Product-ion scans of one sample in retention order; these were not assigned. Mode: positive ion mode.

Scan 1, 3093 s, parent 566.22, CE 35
[
159.04:0.11
176.93:0.94
225.09:0.06
253.07:1.00
263.13:0.24
270.79:0.85
280.83:0.48
292.81:0.07
312.17:0.06
351.04:0.03
369.02:0.31
386.07:0.13
386.81:0.30
522.27:0.04
524.58:0.03
525.43:0.03
547.40:0.04
548.50:0.67
549.34:0.06
552.42:0.04
558.85:0.07
]

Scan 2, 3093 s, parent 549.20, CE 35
[
159.00:0.20
165.07:0.20
181.09:0.13
194.80:0.17
213.84:0.13
250.89:0.13
253.14:0.76
255.11:0.20
271.00:0.18
292.61:0.17
305.15:0.25
309.25:0.41
310.61:0.20
313.26:0.13
343.13:0.23
415.52:0.16
416.27:0.13
425.56:0.23
453.05:0.23
460.76:0.42
461.36:0.16
467.03:0.19
473.34:0.21
475.16:0.12
487.24:0.25
488.31:0.14
502.84:0.15
503.71:0.14
505.12:0.21
507.87:0.14
512.46:0.32
518.60:0.15
521.26:0.17
529.08:0.26
530.89:1.00
540.93:0.27
]

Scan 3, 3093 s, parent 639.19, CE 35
[
331.06:1.00
492.99:0.17
621.12:0.05
]

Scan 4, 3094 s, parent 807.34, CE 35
[
613.26:0.24
645.21:0.13
652.15:0.03
684.23:0.06
775.25:1.00
]

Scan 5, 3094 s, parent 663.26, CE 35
[
506.15:0.05
507.20:0.04
508.29:0.09
613.25:0.10
631.15:0.11
645.13:1.00
]

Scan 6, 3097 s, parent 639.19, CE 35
[
331.04:1.00
492.91:0.24
]

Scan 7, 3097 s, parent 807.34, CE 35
[
613.26:0.26
645.15:0.14
684.14:0.06
775.27:1.00
]

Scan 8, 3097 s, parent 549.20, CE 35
[
171.94:0.27
174.02:0.11
177.19:0.28
211.85:0.11
252.88:0.26
255.35:0.26
270.58:0.48
271.19:0.48
274.74:0.11
280.46:0.40
282.20:0.11
292.59:0.10
309.73:0.49
310.75:0.34
323.15:0.12
327.38:0.22
369.05:0.24
387.00:0.35
401.08:0.44
412.80:0.20
416.16:0.23
417.20:0.17
427.16:0.21
468.36:0.93
479.24:0.14
487.60:0.12
502.43:0.56
505.63:0.38
508.12:0.27
512.46:0.40
518.19:0.18
519.30:0.15
528.89:0.32
530.42:1.00
531.22:0.49
540.12:0.28
]

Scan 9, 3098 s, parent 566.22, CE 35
[
158.95:0.12
176.95:0.64
225.07:0.07
253.01:1.00
263.01:0.11
270.83:0.57
274.58:0.05
280.10:0.08
280.79:0.57
316.39:0.03
369.07:0.27
386.62:0.18
468.73:0.03
477.98:0.04
511.12:0.03
543.06:0.03
548.09:0.29
548.87:0.16
]

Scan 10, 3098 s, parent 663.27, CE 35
[
506.34:0.06
507.26:0.04
508.30:0.12
613.12:0.11
631.23:0.13
645.14:1.00
]

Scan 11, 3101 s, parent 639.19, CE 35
[
331.15:1.00
492.92:0.23
]

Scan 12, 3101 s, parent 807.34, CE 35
[
613.34:0.25
644.65:0.03
645.27:0.18
652.18:0.04
684.25:0.07
775.21:1.00
]

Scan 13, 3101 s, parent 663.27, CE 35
[
505.47:0.03
507.27:0.06
508.32:0.10
524.18:0.03
613.20:0.11
631.13:0.12
645.23:1.00
]

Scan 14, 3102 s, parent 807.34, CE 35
[
613.58:0.10
614.30:0.18
645.23:0.06
646.26:0.12
775.24:0.28
776.32:1.00
]

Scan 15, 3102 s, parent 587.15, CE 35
[
229.02:0.05
262.15:0.04
265.56:0.05
319.11:0.60
325.27:0.06
347.58:0.05
348.72:0.07
375.36:0.03
407.00:0.04
411.15:0.03
416.16:0.05
424.11:0.08
464.26:0.03
481.06:1.00
481.68:0.04
497.17:0.03
505.60:0.03
524.04:0.10
556.26:0.12
558.38:0.05
568.29:0.32
569.09:0.52
]

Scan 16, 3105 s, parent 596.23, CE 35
[
177.02:0.13
254.94:0.04
283.03:1.00
300.07:0.03
300.86:0.18
310.68:0.11
313.30:0.04
399.06:0.18
416.57:0.35
552.19:0.05
571.08:0.03
576.87:0.04
577.94:0.06
578.98:0.25
586.82:0.03
]

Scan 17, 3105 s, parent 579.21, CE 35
[
173.02:0.09
175.34:0.11
187.92:0.12
243.34:0.10
272.94:0.07
280.96:0.07
282.99:0.29
287.08:0.10
305.25:0.15
326.54:0.08
327.37:0.12
351.11:0.10
374.18:0.13
410.34:0.07
414.44:0.09
415.10:0.46
416.08:0.11
417.15:0.26
445.28:0.12
446.38:0.18
458.91:0.21
488.67:0.16
491.23:0.09
497.02:0.20
517.28:0.09
526.77:0.18
533.30:0.39
536.32:0.12
546.15:0.07
547.06:0.12
547.81:0.11
556.91:0.10
560.18:0.47
561.36:1.00
562.66:0.09
569.69:0.20
]

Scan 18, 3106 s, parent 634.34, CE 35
[
262.24:0.07
306.81:0.03
308.28:0.29
326.13:1.00
487.99:0.32
540.15:0.04
542.28:0.07
546.99:0.04
575.64:0.04
600.42:0.03
602.41:0.07
605.21:0.07
615.99:0.08
617.10:0.07
]

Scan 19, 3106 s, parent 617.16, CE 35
[
283.35:0.03
301.26:0.07
303.30:0.08
334.69:0.05
349.05:1.00
349.96:0.05
429.10:0.06
431.98:0.18
450.31:0.04
454.31:0.08
459.22:0.10
465.08:0.06
471.53:0.04
472.83:0.04
489.18:0.11
494.19:0.05
499.59:0.08
511.06:0.80
517.23:0.08
535.40:0.04
536.67:0.13
539.16:0.04
543.03:0.17
547.19:0.08
558.83:0.12
562.25:0.05
571.27:0.08
599.20:0.27
]

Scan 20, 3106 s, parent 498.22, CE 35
[
373.20:0.07
437.25:0.09
466.13:1.00
480.23:0.36
481.20:0.04
]

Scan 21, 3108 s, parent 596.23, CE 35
[
177.01:0.15
255.16:0.05
283.03:1.00
293.19:0.04
300.74:0.16
310.69:0.07
399.15:0.23
416.61:0.17
577.44:0.04
578.05:0.07
578.70:0.38
]

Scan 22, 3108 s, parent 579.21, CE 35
[
203.14:0.24
223.66:0.11
230.97:0.14
249.06:0.22
254.28:0.15
274.34:0.10
281.09:0.10
283.33:0.34
325.50:0.19
339.15:0.08
382.22:0.08
389.35:0.07
407.63:0.35
428.20:0.07
430.01:0.10
441.15:0.16
463.24:0.21
474.26:0.30
475.43:0.06
485.91:0.13
488.47:0.35
497.89:0.18
507.05:0.05
511.36:0.35
514.64:0.22
519.10:0.25
525.14:0.53
534.39:0.25
535.29:0.40
546.35:0.18
549.55:0.07
556.99:0.58
559.28:0.11
561.21:1.00
]

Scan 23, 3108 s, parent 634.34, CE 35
[
262.26:0.09
308.25:0.20
326.17:1.00
472.04:0.03
487.87:0.35
590.41:0.03
616.35:0.08
]

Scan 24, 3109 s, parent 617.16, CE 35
[
269.05:0.06
291.04:0.05
333.81:0.03
342.39:0.10
349.00:0.52
395.24:0.09
455.23:0.05
468.26:0.07
471.26:0.09
478.92:0.06
485.53:0.05
492.19:0.04
511.11:1.00
536.62:0.05
556.11:0.13
571.53:0.04
585.15:0.13
598.92:0.18
599.74:0.12
603.20:0.04
608.66:0.16
]

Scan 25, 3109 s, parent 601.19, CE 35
[
309.07:0.11
333.08:1.00
485.20:0.03
495.17:0.56
539.23:0.05
583.22:0.05
591.84:0.04
]

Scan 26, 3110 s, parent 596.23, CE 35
[
177.05:0.18
255.02:0.04
283.09:1.00
292.87:0.04
300.25:0.05
300.99:0.23
310.33:0.06
399.08:0.16
416.07:0.08
416.71:0.15
578.51:0.31
]

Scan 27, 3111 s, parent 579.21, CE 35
[
254.32:0.32
271.17:0.14
283.16:0.48
306.11:0.36
309.53:0.21
325.97:0.14
328.36:0.20
329.55:0.24
346.99:0.76
358.35:0.14
386.19:0.47
397.74:0.20
399.27:0.38
410.16:0.35
416.11:0.43
417.17:1.00
443.44:0.37
475.32:0.10
486.98:0.16
497.67:0.31
503.03:0.28
505.17:0.64
510.24:0.24
516.33:0.32
517.19:0.55
520.56:0.47
524.23:0.19
527.61:0.29
532.86:0.20
535.12:0.21
537.86:0.19
549.59:0.33
550.45:0.21
560.78:0.93
561.42:0.27
569.64:0.48
]

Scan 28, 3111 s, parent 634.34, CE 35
[
308.22:0.23
326.14:1.00
471.85:0.07
487.43:0.14
488.13:0.27
513.26:0.06
616.16:0.07
624.86:0.04
]

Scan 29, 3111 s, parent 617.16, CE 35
[
296.94:0.06
317.19:0.03
326.19:0.04
349.06:0.74
399.29:0.06
478.02:0.09
492.12:0.04
494.26:0.03
497.38:0.04
511.05:1.00
557.24:0.04
559.22:0.05
568.14:0.07
569.96:0.07
571.54:0.04
581.42:0.08
597.97:0.05
598.89:0.41
599.91:0.12
]

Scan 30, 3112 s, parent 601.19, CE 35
[
309.18:0.10
333.03:1.00
485.20:0.04
495.21:0.51
539.23:0.05
583.13:0.05
]

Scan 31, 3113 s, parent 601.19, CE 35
[
198.99:0.06
309.22:0.06
333.05:1.00
485.17:0.04
495.07:0.68
]

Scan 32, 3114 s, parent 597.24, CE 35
[
176.92:0.26
177.90:0.11
192.88:0.05
256.19:0.27
260.04:0.03
266.14:0.13
283.04:0.90
284.10:1.00
300.23:0.18
301.36:0.56
302.21:0.11
310.51:0.09
312.02:0.11
322.88:0.05
323.97:0.06
327.45:0.15
349.23:0.03
371.97:0.10
381.38:0.03
399.02:0.07
400.16:0.12
415.90:0.04
416.58:0.11
417.92:0.49
425.43:0.08
434.69:0.13
454.19:0.04
468.22:0.10
473.55:0.08
499.32:0.20
517.30:0.04
527.49:0.07
563.23:0.05
579.45:0.87
]

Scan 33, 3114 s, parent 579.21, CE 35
[
170.19:0.06
249.01:0.08
255.24:0.16
270.40:0.06
312.69:0.23
323.22:0.09
340.93:0.13
355.17:0.20
370.25:0.06
383.12:0.06
399.19:0.21
401.33:0.25
409.25:0.12
417.44:0.07
423.45:0.12
440.36:0.04
445.22:0.05
447.49:0.20
462.99:0.24
477.14:0.14
480.11:0.13
499.19:0.21
515.85:0.23
520.15:0.19
533.85:0.38
544.01:0.27
549.50:0.07
552.02:0.06
554.68:0.25
556.09:0.18
561.45:0.70
562.18:1.00
563.30:0.57
565.23:0.23
579.34:0.10
]

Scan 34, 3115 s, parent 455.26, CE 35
[
148.97:0.04
185.23:0.06
185.96:0.06
199.14:0.15
239.16:0.05
275.16:0.16
279.11:0.08
283.03:0.23
293.21:1.00
295.20:0.04
305.02:0.05
307.14:0.18
319.04:0.05
325.11:0.09
333.13:0.11
339.07:0.05
344.96:0.04
349.93:0.11
359.18:0.12
360.55:0.10
362.73:0.08
363.49:0.09
381.59:0.07
382.29:0.07
383.28:0.14
390.23:0.18
393.55:0.05
409.04:0.08
410.11:0.15
412.25:0.10
419.25:0.19
423.40:0.16
437.22:0.63
437.92:0.04
438.82:0.06
446.06:0.35
]

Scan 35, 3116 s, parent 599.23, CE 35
[
169.00:0.05
187.02:0.27
230.99:0.05
291.12:0.03
322.75:0.03
333.05:1.00
350.84:0.40
377.10:0.27
394.34:0.10
395.17:0.55
399.08:0.25
412.63:0.26
416.82:0.10
437.03:0.07
477.20:0.04
478.05:0.06
497.61:0.05
509.39:0.04
555.29:0.05
563.11:0.41
580.49:0.40
581.10:0.47
582.06:0.06
]

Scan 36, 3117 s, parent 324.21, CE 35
[
212.08:0.03
268.13:1.00
]

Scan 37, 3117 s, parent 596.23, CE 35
[
176.87:0.14
177.98:0.45
189.00:0.11
252.97:0.07
280.93:0.08
283.05:0.99
284.03:0.79
292.88:0.06
294.10:0.12
300.56:0.06
301.95:0.11
308.91:0.12
310.33:0.07
310.96:0.27
399.24:0.13
400.30:0.22
416.66:0.07
417.97:0.10
428.17:0.06
435.13:0.07
441.72:0.11
452.38:0.10
512.68:0.13
513.67:0.09
518.36:0.07
535.23:0.18
551.85:0.15
553.30:0.25
557.90:0.13
561.38:0.14
564.88:0.08
569.89:0.06
577.15:0.18
579.02:1.00
579.80:0.29
588.26:0.13
]

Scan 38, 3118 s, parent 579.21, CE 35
[
165.96:0.11
237.25:0.06
254.80:0.11
333.32:0.19
340.92:0.06
372.38:0.33
386.27:0.08
387.55:0.04
393.33:0.12
403.31:0.05
411.05:0.09
413.29:0.19
415.42:0.15
416.14:0.18
436.23:0.10
489.46:0.10
510.83:0.14
517.02:0.35
518.53:0.19
526.01:0.17
530.19:0.09
532.42:0.10
535.17:0.03
536.19:0.08
538.12:0.19
544.41:0.21
545.48:0.07
553.39:0.13
562.17:1.00
563.06:0.38
563.69:0.21
564.73:0.19
571.73:0.25
]

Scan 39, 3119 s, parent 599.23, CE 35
[
187.06:0.29
230.91:0.07
248.77:0.03
332.99:1.00
350.73:0.36
377.03:0.18
394.45:0.08
395.16:0.67
399.00:0.17
412.59:0.09
413.24:0.06
416.87:0.12
544.77:0.03
562.98:0.33
563.58:0.04
580.94:0.59
]

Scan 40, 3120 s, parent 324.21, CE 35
[
268.11:1.00
]

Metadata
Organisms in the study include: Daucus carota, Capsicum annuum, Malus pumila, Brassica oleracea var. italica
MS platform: LTQ-FT (Thermo Fisher Scientific)
This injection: organism: Cucurbita maxima; tissue: fruit; isolate: KDRI2022_SE62_KP014
Study: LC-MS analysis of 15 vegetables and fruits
